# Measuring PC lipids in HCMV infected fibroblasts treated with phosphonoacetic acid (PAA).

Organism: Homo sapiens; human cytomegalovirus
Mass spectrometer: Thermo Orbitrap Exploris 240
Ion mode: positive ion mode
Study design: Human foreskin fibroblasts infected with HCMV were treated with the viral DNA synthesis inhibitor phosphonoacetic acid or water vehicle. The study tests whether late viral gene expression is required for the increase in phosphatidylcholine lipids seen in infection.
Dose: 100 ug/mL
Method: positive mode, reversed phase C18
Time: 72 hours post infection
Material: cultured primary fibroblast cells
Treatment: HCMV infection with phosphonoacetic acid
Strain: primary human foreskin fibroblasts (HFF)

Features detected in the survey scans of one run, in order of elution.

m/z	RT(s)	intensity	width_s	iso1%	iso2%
989.631	528	1.8e5	8	49	-
1031.616	528	1.4e5	7	-	-
1245.608	528	1.1e5	9	96	-
206.190	528	7.5e4	12	-	-
716.640	529	3.4e5	6	58	-
834.638	529	3.2e5	6	70	-
1109.632	529	3.0e5	11	54	-
905.669	529	2.6e5	9	52	-
824.615	529	2.4e5	11	76	-
1444.401	529	1.5e5	4	-	-
856.619	529	1.3e5	9	-	-
251.164	529	9.4e4	43	-	-
957.633	529	9.0e4	7	-	-
898.646	529	8.5e4	7	-	-
918.543	529	7.7e4	9	-	-
730.538	529	7.1e4	12	-	-
681.686	530	7.5e5	4	-	-
863.698	530	5.2e5	13	54	-
721.595	530	3.9e5	5	-	-
666.652	530	3.7e5	4	44	-
850.630	530	3.5e5	5	56	-
660.569	530	3.4e5	4	-	-
1034.872	530	3.4e5	4	-	-
758.687	530	2.9e5	5	-	-
800.734	530	2.7e5	5	-	-
780.569	530	2.0e5	8	-	-
778.590	530	1.4e5	38	-	-
901.672	530	1.2e5	12	-	-
681.603	530	9.7e4	4	-	-
444.405	530	7.8e4	25	-	-
848.696	531	2.9e5	3	-	-
826.713	531	2.4e5	5	-	-
726.661	531	2.0e5	6	-	-
999.673	531	1.5e5	13	-	-
684.614	531	1.2e5	6	-	-
562.402	531	7.7e4	12	-	-
642.566	532	2.6e5	6	-	-
640.663	532	8.0e4	7	-	-
1296.250	533	4.8e5	5	109	-
810.637	533	2.7e5	12	45	-
806.585	533	2.7e5	4	-	-
763.729	534	3.8e5	6	54	-
895.698	534	2.7e5	30	-	-
918.695	534	2.3e5	13	57	-
776.651	534	2.2e5	14	54	-
546.415	534	1.6e5	12	-	-
712.645	534	1.5e5	11	-	-
813.655	534	1.1e5	11	-	-
613.611	534	1.0e5	5	-	-
908.258	534	9.1e4	4	-	-
788.545	534	8.3e4	14	-	-
1267.149	535	7.9e5	5	104	54
827.671	535	3.2e5	21	-	-
856.678	535	2.2e5	10	-	-
201.204	535	1.2e5	29	-	-
654.639	535	1.1e5	8	-	-
842.591	535	7.6e4	12	-	-
1009.804	536	8.5e5	5	72	-
1216.064	536	6.6e5	4	-	-
341.305	536	4.7e5	7	23	-
313.274	536	4.2e5	6	-	-
755.502	536	3.3e5	4	-	-
597.545	536	3.3e5	4	29	-
852.647	536	2.9e5	7	-	-
642.590	536	2.4e5	9	-	-
701.410	537	8.7e4	25	-	-
496.420	537	6.2e4	16	-	-
640.623	538	1.4e5	7	-	-
681.706	538	1.3e5	9	-	-
446.888	538	1.0e5	26	-	-
258.270	538	7.2e4	22	-	-
606.619	539	2.5e5	5	-	-
734.666	539	2.3e5	5	-	-
603.533	539	1.6e5	6	-	-
879.668	539	1.3e5	12	-	-
682.671	539	1.0e5	9	-	-
563.539	539	1.0e5	8	-	-
818.660	539	9.1e4	8	-	-
453.478	539	6.9e4	8	-	-
624.627	540	5.3e5	4	-	-
706.634	540	5.0e5	5	37	-
748.682	540	4.5e5	5	45	-
669.543	540	4.2e5	6	46	-
720.650	540	2.8e5	6	47	-
661.517	540	2.6e5	5	47	-
646.611	540	1.4e5	4	-	-
629.550	540	9.5e4	11	-	-
1036.824	540	9.0e4	4	-	-
688.623	540	8.8e4	8	-	-
225.209	540	8.3e4	16	-	-
724.681	541	8.0e5	6	46	16
645.543	541	7.4e5	6	49	-
696.650	541	5.9e5	6	34	-
656.635	541	5.1e5	4	39	-
710.666	541	4.6e5	6	35	-
775.765	541	3.9e5	5	62	19
696.626	541	3.5e5	5	39	19
761.749	541	3.0e5	6	65	-
668.655	541	2.3e5	6	59	-
339.289	541	1.8e5	10	-	-
747.734	541	1.8e5	5	-	-
733.719	541	1.4e5	4	-	-
439.462	541	8.7e4	42	-	-
802.667	542	5.2e5	19	55	21
605.550	542	3.8e5	6	37	-
808.619	542	1.7e5	8	-	-
851.699	542	7.4e4	11	-	-
240.232	542	7.0e4	11	-	-
632.634	543	7.9e5	4	45	-
894.694	543	4.7e5	27	-	-
786.637	543	4.3e5	8	36	-
733.755	543	3.3e5	5	41	-
719.739	543	2.4e5	5	-	-
690.603	543	2.1e5	7	53	-
835.240	543	1.2e5	10	-	-
772.273	543	9.2e4	4	-	-
582.862	543	7.7e4	10	-	-
517.447	543	6.6e4	13	-	-
737.749	544	7.2e5	5	50	-
723.733	544	5.7e5	5	34	-
658.611	544	4.8e5	5	48	-
829.716	544	3.8e5	12	59	-
751.764	544	3.0e5	5	50	-
710.722	544	2.4e5	3	-	-
672.627	544	2.3e5	5	64	-
680.667	544	1.6e5	4	-	-
941.848	544	1.4e5	6	-	-
695.702	544	1.4e5	4	-	-
867.666	544	1.0e5	14	-	-
822.719	544	1.0e5	6	-	-
732.650	544	1.0e5	4	-	-
518.384	544	9.2e4	20	-	-
882.694	544	8.5e4	11	-	-
902.701	544	8.4e4	12	-	-
916.677	544	7.7e4	15	-	-
850.610	544	7.6e4	13	-	-
801.684	544	6.2e4	7	-	-
840.729	545	8.5e5	5	-	-
844.679	545	7.7e5	16	55	17
788.649	545	1.6e5	9	-	-
646.577	545	1.2e5	12	-	-
836.651	545	9.1e4	8	-	-
625.237	545	6.5e4	8	-	-
607.565	546	1.2e5	5	-	-
876.685	546	9.6e4	13	63	-
445.119	546	7.1e4	19	-	-
763.765	547	2.8e5	6	61	-
671.558	547	1.6e5	8	-	-
762.528	547	1.1e5	28	-	-
708.628	547	9.9e4	6	-	-
706.680	547	8.8e4	7	-	-
355.070	547	8.4e4	14	-	-
300.072	547	6.8e4	16	-	-
567.573	547	6.2e4	9	-	-
644.634	548	4.1e5	5	39	-
666.603	548	3.8e5	10	58	-
684.627	548	2.6e5	9	-	-
812.652	548	2.5e5	8	65	-
750.698	548	1.9e5	10	-	-
751.701	548	1.6e5	5	-	-
708.650	548	1.6e5	9	-	-
736.681	548	1.0e5	6	-	-
678.603	548	9.3e4	4	-	-
498.244	548	6.2e4	4	-	-
834.635	549	9.8e4	6	-	-
723.669	549	9.4e4	6	-	-
706.538	549	9.0e4	13	-	-
811.603	549	8.6e4	13	-	-
809.588	549	7.8e4	14	-	-
1028.651	549	7.5e4	13	-	-
654.678	549	7.2e4	7	-	-
633.543	550	2.8e5	5	-	-
593.550	550	2.7e5	5	39	-
628.587	550	2.4e5	5	-	-
712.681	550	2.3e5	6	44	-
722.666	550	9.7e4	10	-	-
873.704	550	8.1e4	12	-	-
1310.377	550	7.9e4	5	-	-
394.347	550	6.3e4	10	-	-
670.634	551	2.0e5	5	-	-
649.592	551	1.8e5	4	52	-
685.631	551	1.5e5	9	-	-
686.439	551	1.0e5	15	-	-
685.653	551	9.8e4	7	-	-
236.173	551	7.4e4	17	-	-
762.219	551	7.0e4	19	-	-
379.916	551	6.3e4	6	-	-
547.418	551	6.2e4	13	-	-
828.683	551	3.8e5	16	46	-
852.683	551	3.7e5	27	54	-
702.863	551	9.1e4	22	-	-
560.871	551	6.9e4	10	-	-
313.143	551	6.5e4	6	-	-
485.467	551	6.2e4	12	-	-
720.590	551	6.0e4	10	-	-
1030.805	552	9.7e4	8	100	-
239.225	552	8.8e4	23	-	-
847.678	552	8.1e4	7	-	-
779.557	552	6.6e4	14	-	-
874.625	553	2.0e5	4	-	-
1010.603	553	1.1e5	8	-	-
852.645	554	4.7e5	6	65	-
488.872	554	7.2e4	8	-	-
878.699	555	3.2e5	20	60	-
423.326	555	1.0e5	18	-	-
900.642	555	9.6e4	5	-	-
856.679	556	6.1e5	7	62	19
878.661	556	1.9e5	6	75	-
944.710	556	1.4e5	14	58	-
611.185	556	1.4e5	45	-	-
221.117	556	1.2e5	19	-	-
896.710	557	6.3e5	20	57	-
920.710	557	5.7e5	16	68	-
808.603	557	2.9e5	5	-	-
614.623	557	1.8e5	4	-	-
570.457	557	1.2e5	9	-	-
1056.819	557	1.2e5	8	-	-
526.431	557	1.1e5	13	-	-
206.190	557	1.1e5	26	-	-
424.897	557	9.5e4	32	-	-
324.247	557	8.4e4	9	-	-
850.611	557	7.6e4	8	-	-
712.486	557	7.3e4	35	-	-
205.086	557	6.7e4	11	-	-
688.600	558	7.0e5	5	48	-
765.744	558	4.1e5	5	56	-
472.436	558	1.5e5	8	-	-
855.702	558	1.2e5	27	-	-
312.326	558	1.1e5	27	-	-
536.165	558	8.8e4	14	-	-
311.234	558	6.4e4	19	-	-
822.673	559	3.0e5	13	-	-
489.313	559	1.0e5	8	-	-
318.244	559	9.9e4	14	-	-
425.446	559	8.6e4	40	-	-
443.220	559	7.7e4	11	-	-
238.167	559	7.4e4	29	-	-
698.642	560	7.3e5	7	47	-
843.731	560	5.9e5	12	54	-
763.765	560	5.5e5	5	53	-
749.750	560	3.7e5	6	-	-
750.753	560	3.1e5	4	-	-
283.263	560	1.4e5	29	-	-
362.926	560	1.4e5	16	-	-
777.781	561	8.6e5	5	65	-
735.734	561	4.5e5	4	54	-
720.697	561	2.1e5	4	-	-
670.597	561	1.8e5	4	-	-
692.619	561	1.7e5	3	-	-
1088.921	561	1.2e5	4	-	-
492.884	561	7.3e4	26	-	-
746.568	562	8.5e4	15	-	-
705.517	563	3.2e5	6	51	-
854.698	563	2.3e5	28	-	-
532.436	563	2.2e5	8	-	-
823.677	563	1.7e5	13	-	-
799.507	563	1.3e5	4	-	-
792.567	563	9.9e4	13	-	-
740.676	564	4.1e5	5	39	-
1032.881	564	3.9e5	5	-	-
716.550	564	2.2e5	4	-	-
884.710	564	2.2e5	7	44	-
656.619	564	2.1e5	5	-	-
1055.483	564	1.9e5	3	-	-
946.725	564	1.9e5	13	-	-
919.507	564	1.9e5	5	-	-
1053.810	564	1.6e5	4	-	-
372.319	564	1.5e5	6	-	-
431.238	564	1.4e5	49	-	-
230.211	564	1.3e5	20	-	-
1323.210	564	1.3e5	5	-	-
550.410	564	9.6e4	25	-	-
213.204	564	7.5e4	51	-	-
591.436	564	7.0e4	30	-	-
210.185	565	9.7e4	26	-	-
687.201	565	8.2e4	15	-	-
634.649	566	7.8e5	5	52	9
735.770	566	2.8e5	5	65	-
721.754	566	2.4e5	5	-	-
592.457	566	9.9e4	31	-	-
653.662	567	4.2e5	4	-	-
668.618	567	1.7e5	6	-	-
881.718	567	1.1e5	21	-	-
453.478	567	6.6e4	11	-	-
594.601	568	8.5e4	8	-	-
614.483	568	7.1e4	4	-	-
468.389	568	6.3e4	8	-	-
379.916	568	6.1e4	11	-	-
244.227	568	6.0e4	35	-	-
367.336	569	3.0e5	4	-	-
689.584	569	1.3e5	6	-	-
846.695	569	9.4e4	15	-	-
783.571	569	9.0e4	25	-	-
217.107	569	8.4e4	10	-	-
531.462	569	6.9e4	37	-	-
660.665	570	1.9e5	5	63	-
684.628	570	1.2e5	6	-	-
761.786	570	9.5e4	4	-	-
679.680	570	7.0e4	6	-	-
892.680	570	6.3e4	7	-	-
703.575	570	6.1e4	8	-	-
830.699	571	3.7e5	17	46	16
737.749	571	1.1e5	4	-	-
810.599	571	9.9e4	26	-	-
723.733	571	7.5e4	5	-	-
626.282	571	6.3e4	13	-	-
664.660	572	5.9e5	5	48	-
646.649	572	2.7e5	4	40	-
765.781	572	1.8e5	5	-	-
385.347	572	1.5e5	5	-	-
686.641	572	1.5e5	4	-	-
694.634	572	1.4e5	5	-	-
840.684	572	1.0e5	7	-	-
562.446	572	8.4e4	13	-	-
520.436	572	7.0e4	6	-	-
847.698	572	6.1e4	13	-	-
378.900	573	6.5e4	10	-	-
736.681	573	6.5e4	7	-	-
485.467	573	6.1e4	41	-	-
923.729	574	2.7e5	22	-	-
686.439	574	6.9e4	7	-	-
824.686	574	6.6e4	10	-	-
239.225	575	9.0e4	17	-	-
778.729	575	6.5e4	5	-	-
733.557	576	1.2e5	23	-	-
1058.836	576	8.4e4	9	82	-
856.715	577	1.8e5	16	65	-
467.382	577	9.1e4	9	-	-
895.697	577	8.0e4	23	-	-
515.891	577	7.9e4	67	-	-
695.721	577	7.8e4	31	-	-
544.138	577	7.2e4	11	-	-
497.381	577	7.1e4	16	-	-
318.244	577	6.6e4	19	-	-
647.458	577	4.3e5	5	46	-
804.604	577	7.1e4	14	-	-
574.447	577	6.5e4	16	-	-
880.714	578	1.6e5	24	-	-
792.567	578	7.5e4	13	-	-
734.568	578	6.2e4	17	-	-
759.573	579	7.3e4	24	-	-
443.421	579	6.2e4	8	-	-
922.725	580	4.3e5	23	-	-
858.694	580	2.7e5	7	67	-
880.677	580	1.1e5	6	49	-
753.568	580	9.3e4	25	-	-
205.086	580	7.3e4	30	-	-
907.260	581	1.4e5	21	66	-
906.259	581	9.3e4	44	-	-
700.254	581	8.4e4	14	-	-
559.494	581	8.2e4	16	-	-
467.494	581	6.4e4	21	-	-
949.745	582	1.2e5	18	-	-
1056.683	582	6.9e4	14	-	-
747.609	582	6.3e4	13	-	-
974.755	583	7.7e4	29	-	-
901.735	583	7.2e4	17	-	-
766.783	584	1.7e5	4	-	-
872.651	584	1.3e5	27	-	-
722.714	584	1.3e5	4	-	-
306.290	584	9.0e4	18	-	-
311.235	584	8.7e4	53	-	-
369.352	584	7.0e4	17	-	-
701.409	584	6.5e4	29	-	-
779.796	585	5.3e5	4	45	-
660.665	585	4.5e5	5	43	-
700.657	585	2.8e5	4	46	30
765.780	585	2.1e5	4	-	-
751.765	585	1.7e5	7	58	-
737.750	585	1.0e5	4	-	-
438.379	585	6.4e4	8	-	-
324.247	586	6.2e4	19	-	-
590.478	587	9.2e4	29	-	-
665.569	587	8.8e4	49	-	-
313.143	587	6.5e4	13	-	-
778.554	588	1.2e5	15	-	-
443.219	588	8.7e4	20	-	-
300.072	588	8.2e4	32	-	-
886.725	589	1.0e5	13	78	-
1076.716	589	6.5e4	15	-	-
367.336	589	6.3e4	6	-	-
948.741	590	1.9e5	34	-	-
698.629	590	1.2e5	5	-	-
628.603	590	1.0e5	7	-	-
384.347	590	6.1e4	18	-	-
670.634	591	3.3e5	6	43	-
712.681	591	3.1e5	5	43	-
635.597	591	2.8e5	5	-	-
675.590	591	2.1e5	5	-	-
754.728	591	2.1e5	5	51	-
1395.931	591	1.5e5	11	-	-
740.712	591	9.3e4	4	-	-
1417.912	591	7.8e4	4	85	-
727.701	591	7.6e4	6	-	-
355.070	591	7.1e4	13	-	-
306.277	591	6.6e4	14	-	-
1390.975	592	2.3e5	11	80	43
1374.952	592	1.1e5	7	-	-
779.556	592	8.0e4	14	-	-
862.647	592	7.6e4	20	-	-
